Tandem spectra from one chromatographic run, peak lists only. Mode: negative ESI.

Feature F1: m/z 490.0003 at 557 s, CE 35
78.9573:15 85.9814:14 96.9677:100 124.0054:41 158.9234:24 242.0324:67 281.2108:15 290.2678:13 294.0477:36 330.8024:17 410.0107:15 430.2875:14 431.3363:17

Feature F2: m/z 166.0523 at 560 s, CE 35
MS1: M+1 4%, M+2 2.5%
68.9940:13 79.9556:37 80.9634:2 122.0312:1 166.0524:100

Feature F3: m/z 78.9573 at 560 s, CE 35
62.9625:1 78.9573:100

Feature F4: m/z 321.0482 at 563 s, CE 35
71.0121:9 78.9572:48 94.0856:5 96.9677:100 104.9334:5 116.9886:5 138.9777:6 140.0099:7 179.0545:7 187.0405:23 195.9714:6 205.0506:71 236.2470:5 259.7457:5

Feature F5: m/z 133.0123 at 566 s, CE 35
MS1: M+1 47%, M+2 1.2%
71.0121:49 72.0156:7 72.9914:9 87.0069:1 89.0227:7 90.0262:1 114.9668:1 115.0019:100 115.0336:1 116.0052:23 133.0123:39

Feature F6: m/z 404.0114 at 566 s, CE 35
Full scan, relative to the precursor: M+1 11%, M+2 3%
79.9554:6 80.9635:1 106.9789:5 123.9713:1 124.0054:100 124.0447:2 151.9540:1 152.0004:87 152.0538:1 158.9236:1 195.9903:12

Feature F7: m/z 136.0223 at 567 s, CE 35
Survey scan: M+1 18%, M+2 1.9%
59.0123:1 60.0155:1 72.0156:2 72.9914:3 73.0188:31 73.9948:6 74.0222:19 74.9981:4 75.0070:13 76.0104:14 77.0112:2 78.9573:11 90.0262:2 91.0293:5 92.0325:3 94.9789:1 96.9678:1 109.9403:6 117.9785:2 118.0119:100 118.0490:1 118.9503:1 119.0152:9 136.0223:38

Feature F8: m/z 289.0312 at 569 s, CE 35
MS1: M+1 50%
62.0616:1 78.9573:20 87.0070:4 88.0382:2 95.0232:3 96.9424:2 96.9678:100 112.0499:2 115.0018:3 131.0805:6 132.0282:10 133.1512:1 138.9781:5 156.0760:3 173.1022:4 198.9999:4 211.0714:3

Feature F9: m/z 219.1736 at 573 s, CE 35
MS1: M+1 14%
78.9572:1 219.1737:100

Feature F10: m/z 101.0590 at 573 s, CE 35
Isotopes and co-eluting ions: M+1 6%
56.9942:78 60.9915:47 71.0122:2 73.0277:3 101.0590:100

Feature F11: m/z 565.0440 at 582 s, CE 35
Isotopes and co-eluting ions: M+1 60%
78.9572:100 96.0073:3 96.9678:69 97.0110:2 111.0181:12 128.0333:7 138.9783:7 150.9783:6 158.9234:21 174.9792:2 176.9346:5 178.2010:1 182.0449:2 192.9889:5 210.9995:18 241.0102:21 272.9551:20 280.0203:10 305.0161:3 320.9749:8 323.0267:56 384.9804:8 407.1935:2

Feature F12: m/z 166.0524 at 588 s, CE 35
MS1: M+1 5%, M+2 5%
68.9941:13 79.9556:35 80.9633:3 122.0308:1 166.0524:100

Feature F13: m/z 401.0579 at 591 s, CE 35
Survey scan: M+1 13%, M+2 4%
58.0282:6 84.0437:2 96.0072:54 96.0322:1 96.9582:14 96.9912:3 102.0542:3 112.0386:1 128.0333:100 128.0712:2 129.0172:2 146.0440:24 155.0443:15 156.0282:2 182.0439:26 226.0340:11 241.0815:2 285.0710:19

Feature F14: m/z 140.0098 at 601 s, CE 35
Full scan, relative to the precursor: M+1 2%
73.0278:1 74.9920:3 78.9573:100 122.9052:4 140.0101:6

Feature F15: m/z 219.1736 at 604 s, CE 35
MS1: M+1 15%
219.0815:1 219.1737:100 219.2166:1 219.2532:1

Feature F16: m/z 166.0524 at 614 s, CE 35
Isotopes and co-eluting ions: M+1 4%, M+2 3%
68.9940:13 78.9571:3 79.9555:35 80.9634:3 122.0309:1 122.9654:1 166.0524:100

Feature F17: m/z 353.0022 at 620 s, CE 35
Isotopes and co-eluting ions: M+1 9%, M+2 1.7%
66.0772:2 78.9572:100 96.9677:76 110.9834:22 125.0139:2 125.0219:9 138.9781:2 169.0053:2 172.9392:3 175.0238:2 190.9496:3 219.0045:2 222.9994:35 237.0150:3 241.0103:37 255.0258:37 259.0205:21 273.0373:3 320.9747:3 334.9903:13 353.0026:7

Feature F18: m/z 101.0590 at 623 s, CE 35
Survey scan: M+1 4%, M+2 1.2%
56.9942:100 60.9915:60 74.9920:2 99.0409:4 101.0589:86

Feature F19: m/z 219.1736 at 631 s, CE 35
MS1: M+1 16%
96.9582:3 98.9538:2 219.1737:100

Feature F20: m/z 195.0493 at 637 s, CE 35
59.0396:2 78.9573:2 87.0344:9 88.0103:13 88.0378:13 89.0137:14 90.0171:7 96.9356:1 96.9582:100 96.9844:2 113.0135:2 114.0170:48 115.0203:23 132.0272:3 133.0309:1

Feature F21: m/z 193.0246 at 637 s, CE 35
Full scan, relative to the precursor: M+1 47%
58.0363:6 59.0396:1 69.0239:1 86.0311:32 87.0070:23 87.0344:15 88.0103:37 89.0137:16 111.0070:2 112.0103:53 112.9853:1 113.0136:100 113.0465:1 114.0169:14 130.0208:4 131.0240:6 149.0344:1 175.0136:2 193.0243:9

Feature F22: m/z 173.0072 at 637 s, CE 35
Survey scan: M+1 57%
85.0277:100 85.0494:2 86.0311:18 111.0069:23 111.0796:1 112.0103:6 129.0174:15 130.0210:3 154.9456:9 154.9581:5

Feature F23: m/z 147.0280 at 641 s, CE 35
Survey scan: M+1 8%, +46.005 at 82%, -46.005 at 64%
57.0329:36 59.0122:31 85.0277:36 87.0070:76 129.0170:35 147.0271:100

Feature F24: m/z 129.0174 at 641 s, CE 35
57.0330:3 58.9922:48 67.0174:3 68.9940:43 85.0277:100 85.0484:3 85.0640:3 86.0311:29 113.9776:2 119.0900:2 129.0174:7

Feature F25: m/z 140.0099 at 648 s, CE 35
56.9942:1 73.0282:1 74.9920:12 78.9573:100 86.0423:1 91.0283:2 114.9219:1 122.9052:3 140.0104:6

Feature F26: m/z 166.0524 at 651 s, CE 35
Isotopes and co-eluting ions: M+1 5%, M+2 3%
68.9940:11 79.9555:36 80.9634:3 122.0309:1 122.9657:2 140.9759:1 166.0523:100

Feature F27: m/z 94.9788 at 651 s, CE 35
76.9682:100 94.9787:81

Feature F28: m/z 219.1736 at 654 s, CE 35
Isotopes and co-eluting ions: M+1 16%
78.9572:1 113.0136:1 219.1738:100

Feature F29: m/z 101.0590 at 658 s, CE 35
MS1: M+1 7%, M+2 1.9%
56.9942:100 57.0331:1 59.9788:1 60.9915:62 75.9053:2 92.0810:2 99.0408:6 101.0589:92

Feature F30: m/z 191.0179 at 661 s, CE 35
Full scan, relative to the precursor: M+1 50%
57.0329:3 85.0277:31 86.0311:6 87.0070:46 88.0103:7 110.9761:2 111.0069:100 112.0103:21 129.0173:6 130.0209:1 130.9968:1 173.0074:1 191.0177:7

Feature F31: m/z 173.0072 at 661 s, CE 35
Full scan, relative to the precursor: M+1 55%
85.0277:83 86.0311:16 90.9694:5 94.9789:3 97.9774:3 111.0069:64 112.0102:12 129.0177:7 154.9456:100 154.9583:34 155.9457:6

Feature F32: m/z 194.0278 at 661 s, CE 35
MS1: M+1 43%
58.0364:3 59.0396:5 78.9572:2 86.0310:7 87.0070:5 87.0344:43 88.0103:39 88.0378:10 89.0137:36 89.0359:1 90.0172:7 96.9581:1 96.9678:7 112.0104:3 112.9781:1 112.9848:1 113.0136:87 113.0457:1 113.9806:1 113.9882:1 114.0170:100 114.0489:2 115.0203:8 131.0240:6 132.0274:6 158.0067:1 176.0174:2 194.0278:11

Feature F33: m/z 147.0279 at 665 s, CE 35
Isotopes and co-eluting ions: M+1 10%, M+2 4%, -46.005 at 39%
59.0122:47 75.0071:22 85.0277:69 87.0070:84 102.0302:22 129.0175:51 147.0276:100

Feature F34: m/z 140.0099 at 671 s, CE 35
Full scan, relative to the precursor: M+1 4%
60.9916:2 73.0279:2 74.9920:34 78.9572:100 80.8824:1 113.9335:2 122.9048:3 140.0096:9

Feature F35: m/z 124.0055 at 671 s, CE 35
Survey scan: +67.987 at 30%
79.9556:42 87.9237:7 124.0056:100

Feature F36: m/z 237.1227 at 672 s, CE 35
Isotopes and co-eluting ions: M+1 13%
61.9867:3 78.9571:8 89.0253:2 96.9677:3 132.9288:2 159.8920:5 166.0523:22 174.0949:2 193.1323:12 218.9092:4 237.1227:100

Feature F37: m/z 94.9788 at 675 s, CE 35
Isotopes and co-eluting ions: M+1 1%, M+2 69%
76.9683:100 94.9788:81

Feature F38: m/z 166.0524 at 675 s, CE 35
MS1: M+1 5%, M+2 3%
60.9914:1 68.9940:10 79.9556:37 80.9634:3 122.0305:1 122.9656:3 140.9760:2 166.0523:100

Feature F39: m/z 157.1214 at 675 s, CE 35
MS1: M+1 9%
58.9991:2 74.9919:5 90.9695:69 113.0587:10 133.0160:2 146.0403:2 157.1215:100

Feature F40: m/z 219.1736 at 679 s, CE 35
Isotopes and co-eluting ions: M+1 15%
78.9572:1 219.1737:100

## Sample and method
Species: Mus musculus
Instrument: Thermo Q Exactive Orbitrap
Preparation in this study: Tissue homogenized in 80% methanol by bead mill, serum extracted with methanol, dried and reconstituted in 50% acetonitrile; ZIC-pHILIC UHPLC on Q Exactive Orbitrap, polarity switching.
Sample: treatment: 13C-glucose infusion of dam for 3 hours; health: diabetic pregnancy (hyperglycemic); time: embryonic day 18; material: fetal brain; genotype: Akita diabetic dam
Title: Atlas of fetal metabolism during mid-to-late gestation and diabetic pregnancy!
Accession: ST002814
